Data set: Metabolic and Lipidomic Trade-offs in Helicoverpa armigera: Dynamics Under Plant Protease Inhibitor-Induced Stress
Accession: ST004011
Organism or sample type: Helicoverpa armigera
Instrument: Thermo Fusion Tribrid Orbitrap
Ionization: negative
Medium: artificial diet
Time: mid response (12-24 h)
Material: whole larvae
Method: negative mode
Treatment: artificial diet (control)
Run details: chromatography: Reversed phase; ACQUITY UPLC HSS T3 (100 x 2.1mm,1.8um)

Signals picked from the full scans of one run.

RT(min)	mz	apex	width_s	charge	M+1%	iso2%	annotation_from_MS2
3.41	478.2939	1.1e7	38	1	38	6	C23H45NO7P-
3.47	546.2818	5.2e5	42	-	-	-
3.50	325.2749	1.2e5	17	1	21	-	C20H37O3-
3.50	470.3492	1.1e5	14	1	27	-
3.53	299.2593	9.6e4	34	1	19	-
3.56	409.3074	5.6e6	17	1	26	3	C23H41N2O4-
3.56	477.2964	2.6e5	19	-	-	-
3.56	545.2828	9.6e4	22	-	-	-
3.70	547.2853	1.5e5	42	1	16	-
3.75	702.3219	2.7e5	49	1	32	-
3.75	592.3624	2.2e5	17	1	30	6	LPC 20:2, C28H54NO7P [M+HCOO]-
3.75	770.3092	1.2e5	40	1	38	9
3.81	614.2692	2.0e5	38	1	28	6
3.81	395.2439	1.4e5	16	1	22	3
3.81	682.2566	1.2e5	23	1	26	8
3.84	368.2806	1.1e5	26	1	26	-	C21H38NO4-
3.87	554.3465	3.4e5	18	1	28	7
3.90	269.2123	4.8e5	23	1	19	-	C16H29O3-
3.90	447.0920	1.8e5	14	1	18	9
3.93	495.2422	1.5e5	20	1	29	5
3.96	295.2277	3.7e5	35	1	19	-	C18H31O3-
4.05	563.3439	2.5e5	15	1	30	6
4.11	529.2806	1.5e5	21	1	35	6
4.14	519.2518	1.0e5	19	1	33	31
4.34	485.2825	1.1e6	34	1	33	5
4.36	399.2750	5.6e5	17	1	24	3
4.36	389.2464	5.2e5	17	1	23	32
4.48	471.3479	1.1e5	13	1	30	6
4.70	277.2172	1.3e5	20	1	18	-
4.70	377.1424	1.1e5	14	1	11	-
4.76	621.3283	9.2e5	14	1	35	7
4.76	653.4063	4.5e5	14	1	45	-
4.76	611.2994	1.7e5	14	1	35	28
4.82	636.3499	1.1e5	16	1	31	8
4.85	568.3623	1.0e6	16	1	31	6
4.94	271.2280	8.9e5	25	1	18	-	C16H31O3-
4.97	815.4049	3.9e5	20	1	60	18
4.97	783.3345	1.6e5	18	1	40	11
5.00	701.4278	5.2e6	18	1	45	11	C40H61O10-
5.00	655.4220	2.2e6	18	1	43	10	C39H59O8-
5.00	691.3992	1.7e6	18	1	42	27
5.00	718.4176	4.5e5	16	1	42	10
5.00	681.2970	4.1e5	12	1	33	7
5.00	769.4150	3.5e5	18	1	43	11	C41H60F3O10-
5.00	795.2742	2.2e5	16	1	45	15
5.00	411.3229	1.2e5	18	1	21	-
5.00	740.4388	1.1e5	16	1	49	12
5.00	339.2152	9.6e4	23	1	19	-	C17H32NaO5-
5.03	327.1269	4.0e5	16	1	9	3
5.03	449.3122	2.2e5	14	1	24	5
5.03	554.3283	1.4e5	14	1	38	7
5.03	439.2834	1.1e5	11	1	23	24
5.03	472.3646	1.0e5	16	1	30	-
5.09	378.3014	2.7e5	12	1	26	3
5.12	497.2580	6.6e5	12	1	28	5	C26H41O7S-
5.21	480.3096	6.4e5	16	1	24	4
5.24	568.3621	8.2e5	14	1	29	6
5.27	623.3802	1.0e6	14	1	36	8
5.27	613.3514	1.8e5	14	1	35	28
5.30	426.3014	1.6e5	16	1	29	4
5.33	297.2434	4.2e5	30	1	20	2	C18H33O3-
5.36	585.3580	3.2e5	14	1	35	6
5.36	575.3291	1.8e5	14	1	32	34
5.45	523.2735	1.5e5	12	1	31	5
5.59	375.2751	1.6e5	18	1	23	-
5.59	514.8932	1.4e5	188	1	11	-
5.59	582.8809	1.1e5	179	1	13	5
5.62	656.8853	1.3e5	151	1	14	6
5.68	392.3169	7.6e5	20	-	-	-
5.68	401.2908	7.2e5	21	1	24	3
5.68	597.3283	4.7e5	18	1	32	7
5.71	513.3586	1.2e6	18	1	35	6	C32H49O5-
5.71	581.3462	1.8e5	16	1	34	8
5.74	649.3338	1.0e5	14	1	36	10
5.80	391.2622	1.3e6	21	1	22	32
5.83	393.3202	1.9e5	21	-	-	-
5.83	378.9183	1.8e5	188	1	7	-
5.83	446.9058	1.6e5	187	-	-	-
5.83	310.9309	9.6e4	162	-	-	-
5.86	452.9228	6.0e5	144	1	8	3
5.86	384.9353	5.5e5	140	-	-	-
5.86	316.9478	5.2e5	140	1	6	3
5.86	248.9605	2.9e5	165	-	-	-
5.89	279.2330	2.6e6	18	1	19	2
5.89	635.5259	3.0e5	13	1	39	9
5.89	424.1559	1.5e5	23	1	21	-
5.89	325.2384	1.1e5	18	1	20	-	C19H33O4-
5.92	379.1582	7.7e5	21	1	17	2
5.92	293.1758	6.8e5	43	1	19	2	C17H25O4-
5.92	520.9102	4.1e5	165	1	10	-
5.92	658.3909	1.3e5	23	1	48	10
5.95	623.3439	7.2e5	13	1	38	8
5.95	464.3146	3.6e5	13	1	25	4	C23H47NO6P-
5.95	613.3151	1.6e5	13	1	38	31
5.98	605.4425	1.5e5	46	1	36	-
6.04	299.2590	1.6e5	14	1	18	-
6.10	466.3301	9.6e4	16	1	20	-
6.25	509.3305	1.4e5	14	1	35	4
6.25	442.8939	1.3e5	105	1	9	-
6.25	374.9064	1.0e5	105	1	7	38
6.45	499.2736	2.2e6	18	1	29	5	C26H43O7S-
6.54	525.2891	2.3e5	30	1	30	6
6.57	510.8813	1.2e5	78	1	10	34
6.59	587.3736	2.5e5	14	1	35	7
6.59	701.3511	1.1e5	18	1	48	9
6.62	577.3449	1.5e5	14	1	37	34
6.62	578.8689	1.1e5	64	-	-	-
6.77	465.3043	2.1e6	16	1	30	4
6.77	533.2918	2.4e5	16	1	31	4
6.77	601.2794	1.1e5	16	1	36	-
6.86	477.3432	2.6e5	12	1	28	4
6.86	467.3127	1.4e5	16	1	26	28
6.89	355.1581	6.1e5	16	1	13	3
6.89	491.3201	4.2e5	23	1	33	5
6.89	394.3325	2.6e5	12	1	23	4	C24H44NO3-
6.89	299.2590	1.7e5	25	1	20	-	C18H35O3-
6.92	588.8977	2.8e5	167	-	-	-
6.92	255.2329	2.5e5	21	1	16	-
6.92	583.4005	2.5e5	12	1	36	9
6.92	701.5113	2.2e5	16	1	49	8	C41H69N2O7-
6.92	610.3907	1.7e5	12	1	44	10
6.92	591.4634	1.0e5	14	1	46	-	C36H63O6-
6.95	921.4904	1.7e5	52	1	51	-
7.13	513.2892	2.2e5	12	1	29	6
7.16	293.1759	5.9e5	50	1	20	-	C17H25O4-
7.16	860.5661	9.7e4	21	1	56	-	C44H82NO10P [M+HCOO]-
7.19	281.2486	8.3e5	20	1	20	2
7.19	381.1739	5.2e5	14	1	17	3
7.19	662.4224	1.1e5	12	1	57	15
7.22	625.3597	2.9e5	12	1	36	8
7.22	993.5949	1.1e5	9	1	63	22
7.25	479.3201	2.0e6	14	1	30	4
7.28	547.3077	2.3e5	16	1	31	6
7.28	615.2953	1.2e5	16	1	35	7
7.31	393.2778	4.2e5	23	1	22	37
7.31	639.5573	1.2e5	12	1	43	8
7.34	403.3065	2.6e5	14	1	24	3
7.40	491.3201	4.5e5	20	1	29	5
7.51	701.5114	3.2e5	14	1	44	-
7.69	492.3478	1.1e5	16	-	-	-
7.72	629.3112	4.2e5	28	1	34	3
7.72	697.2988	2.8e5	32	1	39	-
7.72	765.2863	1.7e5	32	-	-	-
7.75	527.3056	7.6e6	18	1	31	5	C28H47O7S-
7.78	493.3366	8.3e6	27	1	32	5
7.78	561.3237	8.7e5	28	1	34	6
7.78	581.3854	1.6e5	14	1	38	10
7.81	423.3273	1.7e6	14	1	32	5
7.81	511.3104	1.7e5	21	1	27	5
7.90	924.5100	2.5e5	70	1	29	-
7.96	977.6004	1.6e5	13	1	60	19
7.96	655.4223	1.1e5	13	1	47	9
7.99	923.5064	4.4e5	73	-	-	-	C45H81O15P2-
8.02	842.5563	1.5e5	23	1	53	16	C45H81NO11P-
8.08	703.5274	4.5e5	46	1	46	10	C41H71N2O7-
8.11	495.3510	1.5e5	21	1	32	7
8.32	677.5116	1.9e5	14	1	41	-	C39H69N2O7-
8.32	541.3208	1.8e5	20	1	30	5
8.37	713.5215	1.2e5	14	1	38	10
8.37	327.2906	1.0e5	23	-	-	-	C20H39O3-
8.40	656.8858	1.2e5	98	-	-	-
8.40	510.8817	1.1e5	102	-	-	-
8.40	578.8692	9.7e4	100	-	-	-
8.40	374.9067	9.6e4	107	-	-	-
8.43	442.8943	1.2e5	107	-	-	-
8.46	591.4636	1.0e6	29	1	39	-	C36H63O6-
8.49	293.1761	5.8e5	39	1	18	1	C17H25O4-
8.49	383.1897	4.6e5	11	1	16	3
8.49	248.9606	2.2e5	102	1	5	-
8.52	913.5843	5.8e5	11	1	59	-
8.52	452.9231	4.6e5	100	-	-	-
8.52	679.5277	3.9e5	14	1	43	9	C39H71N2O7-
8.52	520.9105	3.4e5	104	1	10	3
8.52	685.4824	3.1e5	16	1	39	26
8.52	739.5375	3.0e5	13	1	49	11	C42H75O10-
8.52	588.8983	2.4e5	104	1	12	-
8.52	283.2644	2.2e5	20	1	18	-
8.52	712.5016	1.3e5	16	1	36	10
8.55	384.9355	4.1e5	102	1	7	-
8.61	961.6056	3.1e6	13	1	63	22
8.61	951.5776	1.8e6	9	1	60	39
8.61	915.5992	5.0e5	13	1	60	19
8.61	978.5955	3.9e5	9	1	61	20
8.61	479.2247	2.6e5	16	1	24	40
8.64	489.2536	8.7e5	18	1	30	9
8.64	705.5432	6.8e5	30	1	44	10
8.64	1029.5934	1.6e5	13	1	69	26	C58H84F3O12-
8.67	443.2480	2.1e6	18	1	37	9
8.67	633.4857	2.8e5	16	1	43	9	C37H65N2O6-
8.73	695.5113	4.5e5	25	1	45	11	C40H71O9-
8.73	855.5039	1.9e5	18	1	47	14	PI 36:5, C45H77O13P [M-H]-
8.76	844.5725	1.1e5	22	1	53	-
8.79	659.5014	2.1e5	18	1	41	10	C39H67N2O6-
8.79	842.5563	1.4e5	20	1	56	-	C45H81NO11P-
8.82	555.3368	3.3e6	18	1	35	6	C30H51O7S-
8.82	623.4171	2.4e5	14	1	35	22
8.85	683.5015	2.0e5	14	1	49	-	C41H67N2O6-
8.91	639.4120	4.0e5	16	1	40	8	C35H59O10-
8.91	593.4069	3.4e5	16	1	38	8
8.91	629.3833	1.4e5	16	1	39	30
8.97	685.5170	3.1e6	16	1	45	11	C41H69N2O6-
8.97	753.5043	4.1e5	16	1	50	14
8.97	821.4920	2.5e5	16	1	51	15
8.97	889.4793	1.6e5	16	1	50	14
9.00	738.5088	1.2e5	22	-	-	-	C41H74NO8P [M-H]-
9.03	567.4635	6.8e5	25	1	36	6	C34H63O6-
9.09	593.4792	1.3e6	27	1	40	-	C36H65O6-
9.09	661.4669	1.5e5	23	1	39	7	C37H66NaO8-
9.12	574.4566	1.2e5	32	-	-	-
9.12	521.4215	1.2e5	18	1	39	-
9.15	637.4327	3.8e5	14	1	37	8
9.15	523.4372	1.6e5	29	1	34	6	C32H59O5-
9.18	611.4088	1.7e5	16	1	40	30
9.21	621.4377	3.9e5	16	1	39	9
9.21	734.4773	3.3e5	14	1	46	13	PE 36:6, C41H70NO8P [M-H]-
9.27	822.5299	3.2e5	14	1	51	14	PC 36:6, C44H76NO8P [M+HCOO]-
9.33	831.5039	4.0e5	16	1	47	14	PI 34:3, C43H77O13P [M-H]-
9.36	671.5115	1.8e5	14	1	40	24
9.39	857.5193	6.8e5	22	1	49	14	PI 36:4, C45H79O13P [M-H]-
9.42	697.5268	4.8e5	22	1	45	12
9.42	687.4981	1.6e5	22	1	52	24
9.42	844.5720	1.5e5	18	1	52	-
9.48	575.4691	4.8e6	25	1	40	8	C36H63O5-
9.48	643.4563	4.1e5	23	1	40	10	C37H64NaO7-
9.48	711.4439	2.0e5	23	1	38	10
9.48	779.4318	1.5e5	23	1	42	10
9.51	717.5197	3.6e5	14	1	41	10	SM 32:2;O2, C37H73N2O6P [M+HCOO]-
9.51	684.4620	1.5e5	16	1	39	10	PE 32:3, C37H68NO8P [M-H]-
9.51	707.5594	1.1e5	34	1	43	-
9.54	740.5243	1.2e5	20	1	47	-
9.57	743.4879	3.0e5	14	1	42	-	PG 34:3, C40H73O10P [M-H]-
9.60	782.4986	3.0e5	20	1	46	11	PS 36:4, C42H74NO10P [M-H]-
9.60	769.5034	2.3e5	18	1	51	12	PG 36:4, C42H75O10P [M-H]-
9.60	557.4580	1.7e5	33	1	40	9	C36H61O4-
9.60	772.5142	1.0e5	16	1	40	11
9.63	549.4532	3.3e5	25	1	33	6	C34H61O5-
9.66	661.5170	1.2e6	13	1	43	10
9.66	355.3220	4.6e5	20	1	23	2	C22H43O3-
9.66	729.5046	1.8e5	13	1	45	11
9.69	687.5326	2.4e6	13	1	45	11	C41H71N2O6-
9.69	551.3749	4.6e5	11	1	40	8	C35H51O5-
9.69	755.5202	3.4e5	11	1	50	-
9.69	710.4774	1.9e5	16	1	45	-
9.69	823.5078	1.8e5	11	1	53	16
9.69	595.4951	1.7e5	38	1	34	7	C36H67O6-
9.69	760.4933	1.6e5	11	1	45	16	PE 38:7, C43H72NO8P [M-H]-
9.69	891.4952	1.1e5	11	1	49	14
9.72	583.3679	1.7e6	9	1	34	6	C32H55O7S-
9.75	798.5299	3.4e5	15	1	49	12
9.75	848.5454	2.5e5	15	1	52	16	PC 38:7, C46H78NO8P [M+HCOO]-
9.81	736.4938	8.1e6	13	1	44	11
9.81	804.4805	1.0e6	11	1	46	13	C42H72NNaO10P-
9.81	631.4827	6.1e5	15	1	37	8
9.81	872.4677	4.8e5	9	1	44	12
9.81	940.4553	2.6e5	7	1	51	12
9.81	1008.4426	1.1e5	9	1	54	22
9.90	824.5465	8.7e6	18	1	49	14	PC 36:5, C44H78NO8P [M+HCOO]-
9.90	833.5185	8.3e5	21	1	46	13	PI 34:2, C43H79O13P [M-H]-
9.90	573.4532	5.4e5	18	1	41	-	C36H61O5-
9.90	960.5201	2.8e5	21	-	-	-
9.93	719.5354	1.6e6	16	1	42	10
9.93	892.5327	9.9e5	20	1	50	14	C46H80NNaO12P-
9.93	814.5177	1.3e5	20	1	48	33
9.93	637.5169	1.1e5	18	1	43	11	C37H69N2O6-
9.99	787.5223	1.6e5	16	1	47	10	C39H77N2NaO10P-
10.02	709.4823	3.1e5	20	-	-	-	*OCC(COP(=O)(O)OC)O* with * = 2 chains, 36:4 in total, C40H71O8P [M-H]-
10.02	961.5236	1.5e5	20	-	-	-
10.02	1028.5078	1.3e5	21	1	53	18
10.05	673.4933	1.7e5	14	1	43	11
10.05	698.4775	1.4e5	18	1	40	7	PE 33:3, C38H70NO8P [M-H]-
10.08	883.5349	2.1e5	18	1	50	18	PI 38:5, C47H81O13P [M-H]-
10.08	619.4567	1.8e5	23	1	34	-
10.11	551.4689	2.2e6	23	1	37	8	C34H63O5-
10.11	745.5034	1.3e6	16	1	42	11
10.11	686.4775	3.3e5	14	1	44	10
10.11	663.5329	2.7e5	27	1	46	10	C39H71N2O6-
10.11	731.5358	1.3e5	18	1	38	10	SM 33:2;O2, C38H75N2O6P [M+HCOO]-
10.14	821.5434	2.2e5	14	1	45	14
10.14	813.4914	1.3e5	16	1	42	13	C41H75NaO12P-
10.17	577.4848	6.2e6	23	1	39	9	C36H65O5-
10.17	859.5349	1.5e6	14	1	50	15
10.17	761.5459	4.6e5	14	1	43	11	C39H77N2O7P [M+HCOO]-
10.17	645.4721	4.3e5	20	1	40	-	C37H66NaO7-
10.17	689.5484	3.1e5	14	1	44	11
10.17	812.5461	2.0e5	16	1	46	15
10.17	927.5224	1.5e5	14	1	56	14	C46H81NaO15P-
10.17	713.4597	1.4e5	18	1	44	11
10.17	758.4990	1.3e5	18	1	41	-	C40H73NO10P-
10.20	369.3377	2.7e5	16	1	26	-	C23H45O3-
10.20	758.5433	2.0e5	14	1	46	11	C41H76NO11-
10.20	771.5194	2.0e5	18	1	45	13
10.23	786.5311	1.9e5	18	1	40	-	PC 33:3, C41H76NO8P [M+HCOO]-
10.26	565.3907	2.2e6	9	1	41	8
10.26	774.5301	1.4e6	11	1	45	12
10.26	784.5144	5.2e5	16	1	44	-	PS 36:3, C42H76NO10P [M-H]-
10.26	842.5175	1.9e5	9	1	48	-
10.26	316.9480	9.8e4	20	1	8	-
10.29	645.4983	2.3e5	14	1	40	10
10.29	847.5353	1.6e5	9	-	-	-	PI 35:2, C44H81O13P [M-H]-
10.35	657.4993	6.8e5	11	1	40	8
10.35	780.4811	6.5e5	9	1	41	9	C40H72NNaO10P-
10.35	874.4845	2.8e5	7	1	51	13
10.35	762.5093	2.0e5	11	1	47	-	PE 38:6, C43H74NO8P [M-H]-
10.35	613.4614	2.0e5	20	1	48	26	C36H66ClO5-
10.35	848.4686	1.2e5	9	1	47	-
10.38	712.4947	8.3e6	14	1	43	11	PE 34:3, C39H72NO8P [M-H]-
10.38	806.4972	1.6e6	11	1	47	11
10.38	738.4655	1.3e5	11	1	18	-
10.41	738.5118	2.3e7	16	1	44	11	PE 36:4, C41H74NO8P [M-H]-
10.41	675.5102	1.2e5	14	1	42	-
10.44	826.5104	2.0e5	18	-	-	-
10.44	850.5615	1.2e5	14	1	51	-	PC 38:6, C46H80NO8P [M+HCOO]-
10.47	611.4006	1.3e5	25	1	40	8
10.50	826.5237	3.9e5	18	1	39	13
10.50	827.5171	1.7e5	21	1	29	-
10.50	835.5332	1.2e5	27	1	47	13	PI 34:1, C43H81O13P [M-H]-
10.53	800.5479	2.4e6	23	1	48	12	PC 34:3, C42H78NO8P [M+HCOO]-
10.53	733.5543	2.4e5	19	1	44	11
10.53	549.4541	1.8e5	28	-	-	-	C34H61O5-
10.56	826.5670	4.7e7	21	1	48	13
10.56	745.5515	1.8e6	20	1	45	11	SM 34:2;O2, C39H77N2O6P [M+HCOO]-
10.56	816.5366	3.1e5	28	1	54	29
10.56	700.4951	2.2e5	16	1	38	11	PE 33:2, C38H72NO8P [M-H]-
10.56	763.5631	2.1e5	18	1	43	10
10.61	826.5345	6.8e5	19	-	-	-
10.61	828.5400	1.7e5	16	-	-	-
10.64	894.5499	2.1e6	28	1	51	15
10.64	775.5635	9.7e4	21	1	47	15
10.67	861.5515	2.0e6	20	1	50	15	PI 36:2, C45H83O13P [M-H]-
10.67	383.3540	5.5e5	20	1	25	4	C24H47O3-
10.67	553.4855	4.1e5	21	1	34	7	C34H65O5-
10.70	747.5197	2.9e5	18	1	42	10	PG 34:1, C40H77O10P [M-H]-
10.73	788.5470	7.7e5	14	1	43	11	PC 33:2, C41H78NO8P [M+HCOO]-
10.73	823.5650	1.9e5	14	1	33	-
10.73	868.5341	1.0e5	35	1	44	14
10.76	659.5151	3.2e6	14	1	40	9
10.76	727.5023	1.4e5	12	1	43	12
10.79	554.4799	9.9e5	12	1	36	7	C33H64NO5-
10.79	579.5011	9.2e5	32	1	39	8	C36H67O5-
10.79	596.4908	8.0e5	9	1	41	6
10.79	726.5096	4.1e5	12	1	25	14
10.79	962.5374	3.2e5	18	1	56	16
10.79	688.4939	2.1e5	12	1	44	9
10.79	744.5651	1.6e5	9	-	-	-
10.79	929.5397	1.2e5	16	1	51	16
10.82	814.5628	4.6e5	19	1	53	12	PC 35:3, C43H80NO8P [M+HCOO]-
10.82	566.4797	9.6e4	9	1	38	-
10.85	722.5141	2.7e5	18	1	46	9
10.85	773.5357	1.7e5	16	-	-	-	PG 36:2, C42H79O10P [M-H]-
10.88	782.4973	1.9e6	14	1	44	9
10.88	850.4845	2.9e5	9	1	43	-
10.88	701.5264	1.8e5	19	1	42	10
10.91	714.5118	2.4e7	14	1	42	10
10.97	585.3306	2.4e6	12	1	44	12
10.97	631.3362	1.0e6	14	1	45	12
10.97	714.5504	1.5e5	11	1	16	-
11.00	740.5288	3.8e7	14	1	44	11
11.00	747.5655	6.4e6	12	1	43	10
11.00	808.5124	1.8e6	11	1	45	12
11.00	786.5314	7.3e5	20	1	50	-	PS 36:2, C42H78NO10P [M-H]-
11.00	786.5756	3.5e5	12	1	43	13
11.00	815.5543	3.3e5	11	1	58	12
11.00	876.5010	1.8e5	11	1	46	12
11.00	556.4966	1.8e5	11	1	33	8	C33H66NO5-
11.00	741.4879	1.2e5	11	-	-	-
11.03	776.5473	8.8e5	11	1	41	9
11.03	740.4909	2.8e5	11	1	48	-
11.03	764.5264	2.2e5	12	1	50	-	PE 38:5, C43H76NO8P [M-H]-
11.03	661.5326	1.9e5	11	1	35	12
11.03	777.5791	1.5e5	14	1	46	11
11.03	557.4595	1.3e5	12	1	32	9	C36H61O4-
11.03	740.4798	1.0e5	12	1	40	-
11.06	789.5800	7.2e5	14	1	46	13
11.06	759.5682	2.0e5	18	1	42	10	SM 35:2;O2, C40H79N2O6P [M+HCOO]-
11.09	870.5503	1.1e6	27	1	50	13
11.09	802.5477	5.5e5	14	-	-	-
11.09	802.5236	2.2e5	14	1	45	11
11.12	802.5668	2.5e7	18	1	47	13
11.12	673.5318	2.1e5	20	1	39	10
11.12	792.5367	1.7e5	21	1	44	-
11.18	580.4967	9.1e5	16	1	39	7
11.18	863.5678	3.0e5	23	1	57	15	PI 36:1, C45H85O13P [M-H]-
11.18	598.5076	2.7e5	16	1	43	-	C35H68NO6-
11.18	568.4969	2.5e5	16	1	34	8	C34H66NO5-
11.18	766.5420	2.2e5	20	1	48	16
11.21	828.5816	3.2e7	21	1	48	14
11.21	685.5317	3.7e5	18	1	42	10
11.21	825.5832	9.5e4	16	-	-	-
11.24	828.5614	7.1e5	20	-	-	-
11.24	828.5369	2.8e5	21	1	56	18
11.24	703.5423	1.8e5	16	1	49	11
11.24	829.5324	1.3e5	21	1	40	-
11.27	728.5265	1.2e6	14	1	46	11	PE 35:2, C40H76NO8P [M-H]-
11.30	818.5524	2.4e5	27	1	55	27
11.30	749.5837	1.7e5	16	1	46	10	SM 34:0;O2, C39H81N2O6P [M+HCOO]-
11.33	698.5158	1.7e5	16	1	41	-	C39H74NO7P [M-H]-
11.36	896.5660	2.0e6	25	1	51	14
11.36	964.5539	2.1e5	20	1	53	16
11.36	726.5381	1.2e5	7	-	-	-
11.36	938.5380	1.2e5	29	1	49	15
